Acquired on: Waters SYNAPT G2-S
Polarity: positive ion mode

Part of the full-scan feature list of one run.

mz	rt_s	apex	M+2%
118.066	393	2.1e3	-
245.153	393	1.8e3	-
191.143	393	1.6e3	-
157.101	393	1.2e3	-
316.158	393	1.1e3	-
339.179	393	1.0e3	-
185.097	393	7.1e2	-
271.094	393	7.1e2	-
149.060	398	1.1e3	-
319.151	402	2.1e3	-
149.133	402	1.9e3	-
197.081	402	1.7e3	-
207.138	402	7.3e2	-
153.069	402	5.4e2	-
589.296	405	1.8e3	-
302.140	405	1.3e3	-
337.252	410	2.0e3	-
303.157	410	2.0e3	-
257.115	410	1.8e3	-
347.183	410	1.6e3	-
249.148	410	1.5e3	-
361.235	410	1.5e3	-
307.153	410	1.3e3	-
335.220	410	1.2e3	-
335.182	410	1.2e3	-
333.167	410	1.0e3	-
195.138	410	9.2e2	-
301.142	410	9.1e2	-
291.195	410	9.1e2	-
273.184	410	8.3e2	-
403.244	410	7.6e2	-
245.116	410	7.2e2	-
267.159	410	7.1e2	-
271.130	414	1.2e3	-
263.162	419	2.1e3	-
261.147	419	1.7e3	-
259.095	419	1.0e3	-
435.200	419	9.1e2	-
321.204	419	6.5e2	-
167.106	422	1.2e3	-
331.152	422	1.1e3	-
285.185	422	9.7e2	-
271.168	422	9.2e2	-
195.087	422	4.9e2	-
339.268	427	2.0e3	-
273.146	427	1.3e3	-
325.162	427	1.2e3	-
313.141	427	1.1e3	-
367.282	427	8.2e2	-
229.158	427	4.5e2	-
243.173	427	3.4e2	-
250.178	430	2.1e3	-
443.224	430	1.8e3	-
137.060	430	1.0e3	-
354.263	430	4.8e2	-
286.145	434	7.4e2	-
391.207	439	1.7e3	-
401.227	439	1.0e3	-
315.156	439	9.8e2	-
319.226	439	8.4e2	-
229.195	439	3.0e2	-
289.216	442	2.0e3	-
297.143	442	1.6e3	-
347.219	442	1.6e3	-
251.181	442	5.7e2	-
299.162	442	4.2e2	-
369.296	442	3.6e2	-
226.160	442	2.4e2	-
327.155	447	1.2e3	-
193.122	447	1.1e3	-
295.224	447	3.6e2	-
245.079	450	1.9e3	-
405.224	450	1.6e3	-
537.303	450	1.3e3	-
435.271	450	1.1e3	-
121.065	450	8.8e2	-
251.200	450	6.3e2	-
301.218	450	5.4e2	-
345.166	450	5.4e2	-
357.165	455	2.0e3	-
303.195	455	1.8e3	-
115.964	455	1.6e3	-
343.186	455	9.6e2	-
265.142	455	7.0e2	-
329.171	455	6.3e2	-
389.230	455	4.5e2	-
349.234	455	4.2e2	-
237.111	455	2.2e2	-
357.204	459	1.9e3	-
317.138	459	7.7e2	-
191.180	459	3.2e2	-
219.175	462	1.4e3	-
271.205	462	1.3e3	-
287.161	462	1.3e3	-
363.251	467	1.1e3	-
329.229	467	1.0e3	-
184.887	467	5.4e2	-
311.219	467	4.8e2	-
174.091	467	3.9e2	-
323.255	467	3.8e2	-
143.981	467	2.1e2	-
230.145	470	3.6e2	-
102.954	470	2.9e2	-
331.208	470	2.7e2	-
304.299	475	2.1e3	-
291.192	475	6.4e2	-
321.241	475	5.6e2	-
293.212	475	5.5e2	-
301.213	475	5.1e2	-
317.133	475	4.9e2	-
143.960	475	4.3e2	-
347.253	475	3.8e2	-
309.242	475	2.9e2	-
229.194	475	2.8e2	-
193.132	475	2.1e2	-
100.957	478	1.9e3	-
279.094	478	1.8e3	-
199.148	478	1.1e3	-
186.185	478	9.3e2	-
117.960	478	7.7e2	-
307.225	478	5.6e2	-
213.163	478	5.5e2	-
385.177	478	4.8e2	-
325.236	478	3.0e2	-
331.225	478	2.3e2	-
311.181	478	1.6e2	-
203.179	483	1.9e3	-
259.167	483	1.4e3	-
351.213	483	1.2e3	-
345.242	483	5.6e2	-
121.102	483	4.1e2	-
112.967	483	3.3e2	-
361.146	483	2.6e2	-
217.120	483	2.3e2	-
325.199	487	6.8e2	-
283.187	487	5.6e2	-
339.251	487	4.4e2	-
429.237	487	3.9e2	-
125.071	487	2.3e2	-
341.207	490	3.4e2	-
327.193	490	3.2e2	-
225.110	490	2.5e2	-
327.174	490	2.1e2	-
241.178	495	1.5e3	-
286.309	495	1.4e3	-
271.188	495	1.3e3	-
436.344	495	8.9e2	-
207.108	495	4.7e2	-
339.192	495	2.6e2	-
133.975	495	2.3e2	-
315.193	498	1.4e3	-
200.201	498	1.3e3	-
329.208	498	1.0e3	-
383.183	498	4.5e2	-
343.223	503	2.0e3	-
203.180	503	1.1e3	-
321.203	503	6.8e2	-
132.056	503	2.8e2	-
305.207	503	2.5e2	-
223.169	503	2.1e2	-
249.183	506	1.9e3	-
133.064	506	1.4e3	-
138.980	506	2.3e2	-
166.099	506	2.0e2	-
263.198	511	1.5e3	-
126.960	511	5.4e2	-
301.161	511	3.0e2	-
250.178	511	2.7e2	-
441.224	511	2.1e2	-
315.182	511	1.9e2	-
420.882	511	1.8e2	-
124.965	515	1.2e3	-
156.042	515	5.4e2	-
165.992	515	4.6e2	-
152.022	515	2.9e2	-
178.134	515	1.5e2	-
395.241	518	1.1e3	-
561.360	518	8.1e2	-
508.382	518	4.3e2	-
277.214	523	1.5e3	-
361.235	523	9.5e2	-
181.072	523	3.8e2	-
221.163	523	2.1e2	-
347.256	523	2.1e2	-
351.155	526	8.1e2	-
365.229	526	4.8e2	-
295.167	526	4.4e2	-
229.158	526	3.1e2	-
259.116	526	1.6e2	-
295.189	531	7.9e2	-
107.967	531	2.7e2	-
349.234	534	5.2e2	-
550.431	539	1.4e3	-
343.222	539	8.5e2	-
371.183	539	8.5e2	-
291.229	543	1.6e3	-
345.237	543	1.2e3	-
125.083	543	9.1e2	-
309.203	546	1.9e3	-
619.435	546	6.8e2	-
128.954	546	6.3e2	-
311.126	546	4.3e2	-
350.266	546	4.0e2	-
244.846	546	3.3e2	-
310.836	546	3.2e2	-
225.112	546	2.3e2	-
399.212	551	6.6e2	-
357.262	551	4.5e2	-
605.548	551	4.3e2	-
325.198	551	4.1e2	-
329.192	551	3.6e2	-
290.074	551	3.5e2	-
141.067	551	3.2e2	-
300.888	551	2.0e2	-
242.848	554	7.9e2	-
307.224	554	6.2e2	-
345.239	554	5.1e2	-
164.930	554	4.2e2	-
104.071	554	4.1e2	-
346.789	554	3.6e2	-
258.821	554	3.5e2	-
357.239	559	2.0e3	-
443.333	559	1.3e3	-
374.303	559	1.2e3	-
305.245	559	1.2e3	-
317.120	559	7.0e2	-
517.371	559	6.7e2	-
233.078	559	6.5e2	-
220.112	559	6.4e2	-
622.470	559	6.2e2	-
185.889	559	5.7e2	-
349.185	559	3.4e2	-
580.424	559	3.3e2	-
217.081	559	3.2e2	-
338.108	559	2.8e2	-
322.867	559	2.7e2	-
362.763	559	2.6e2	-
650.767	559	2.5e2	-
191.130	559	2.5e2	-
399.275	559	2.0e2	-
261.109	563	1.8e3	-
399.308	563	1.7e3	-
187.126	563	1.2e3	-
236.167	563	1.2e3	-
243.120	563	1.1e3	-
252.877	563	1.1e3	-
200.863	563	9.6e2	-
375.213	563	6.5e2	-
407.277	563	6.1e2	-
634.874	563	4.5e2	-
545.402	563	4.4e2	-
339.250	563	4.2e2	-
391.281	563	4.2e2	-
427.210	563	4.1e2	-
136.088	563	3.9e2	-
193.132	563	3.3e2	-
284.332	563	2.9e2	-
277.104	563	2.8e2	-
339.157	563	2.8e2	-
171.119	563	2.6e2	-
175.084	563	2.6e2	-
165.048	563	2.4e2	-
327.229	567	1.1e3	-
199.180	567	1.1e3	-
457.349	567	6.9e2	-
319.261	567	6.7e2	-
373.220	567	5.1e2	-
250.178	567	4.7e2	-
566.885	567	4.5e2	-
338.342	567	4.5e2	-
221.115	567	4.2e2	-
302.079	567	4.0e2	-
517.335	567	3.7e2	-
326.378	567	3.5e2	-
389.250	567	3.2e2	-
284.294	567	3.0e2	-
265.140	567	2.8e2	-
249.110	567	2.5e2	-
536.163	571	1.1e3	-
383.276	571	8.5e2	-
309.204	571	6.5e2	-
541.118	571	5.6e2	-
133.077	571	3.9e2	-
354.893	571	3.1e2	-
531.384	574	2.0e3	-
171.149	574	1.7e3	-
575.411	574	1.4e3	-
487.360	574	1.1e3	-
271.152	574	9.4e2	-
224.029	574	9.3e2	-
256.263	574	9.2e2	-
136.049	574	6.0e2	-
498.900	574	5.2e2	-
138.056	574	5.0e2	-
226.159	574	4.4e2	-
258.279	574	4.4e2	-
247.164	574	3.9e2	-
153.104	574	3.2e2	-
175.035	574	3.1e2	-
232.170	574	3.0e2	-
200.237	574	2.6e2	-
182.058	574	2.6e2	-
207.110	579	9.4e2	-
218.108	579	8.3e2	-
331.209	579	8.0e2	-
793.562	579	7.7e2	-
354.284	579	5.9e2	-
369.261	579	5.6e2	-
177.113	579	5.0e2	-
335.255	579	4.6e2	-
136.021	579	4.2e2	-
308.206	579	3.5e2	-
481.312	579	3.4e2	-
221.075	579	3.1e2	-
160.097	579	3.1e2	-
361.247	579	2.7e2	-
378.821	579	2.0e2	-
282.221	582	1.3e3	-
114.067	582	1.3e3	-
378.899	582	7.5e2	-
215.089	582	7.2e2	-
283.223	582	6.3e2	-
151.087	582	3.2e2	-
359.205	582	3.2e2	-
180.113	582	2.9e2	-
120.081	582	2.8e2	-
280.095	582	2.8e2	-
353.265	582	2.5e2	-
126.078	582	2.4e2	-
664.516	582	2.4e2	-
136.076	582	2.0e2	-
186.888	582	2.0e2	-
230.143	587	1.4e3	-
320.864	587	8.2e2	-
446.887	587	5.9e2	-
566.889	587	5.4e2	-
193.134	587	4.0e2	-
343.171	587	3.9e2	-
336.838	587	3.9e2	-
388.851	587	3.6e2	-
103.076	587	3.2e2	-
692.833	587	3.1e2	-
310.913	587	2.6e2	-
556.857	587	2.6e2	-
171.064	587	2.2e2	-
262.180	587	2.0e2	-
343.131	591	8.3e2	-
150.103	591	5.7e2	-
361.147	591	4.2e2	-
456.838	591	4.2e2	-
178.134	591	3.8e2	-
207.098	591	3.0e2	-
455.276	591	2.8e2	-
199.096	591	2.8e2	-
252.196	591	2.2e2	-
206.190	591	2.1e2	-
171.120	591	2.0e2	-
123.092	595	1.4e3	-
501.373	595	1.2e3	-
216.130	595	5.7e2	-
436.860	595	2.9e2	-
258.139	595	2.8e2	-
299.183	595	2.4e2	-
211.093	595	2.2e2	-
301.075	599	1.7e3	-
261.130	599	1.2e3	-
447.100	599	8.0e2	-
379.114	599	5.9e2	-
327.100	599	5.0e2	-
114.092	599	4.0e2	-
167.081	599	3.7e2	-
329.230	599	3.6e2	-
268.851	599	3.4e2	-
189.050	599	2.9e2	-
217.145	599	2.6e2	-
152.108	599	2.3e2	-
139.123	599	2.3e2	-
195.125	599	2.2e2	-
611.184	599	2.2e2	-
122.071	599	2.0e2	-
271.114	599	1.7e2	-
166.084	602	1.6e3	-
466.317	602	1.2e3	-
745.586	602	6.8e2	-
176.118	602	5.9e2	-
203.065	602	4.0e2	-
273.133	602	3.6e2	-
295.153	602	3.5e2	-
329.157	602	3.3e2	-
291.157	602	3.3e2	-
309.166	602	3.2e2	-
259.092	602	3.2e2	-
349.272	602	3.1e2	-
249.143	602	2.9e2	-
191.104	602	2.5e2	-
177.139	602	2.2e2	-
493.354	602	1.8e2	-
257.136	607	1.6e3	-
245.100	607	1.1e3	-
171.100	607	1.1e3	-
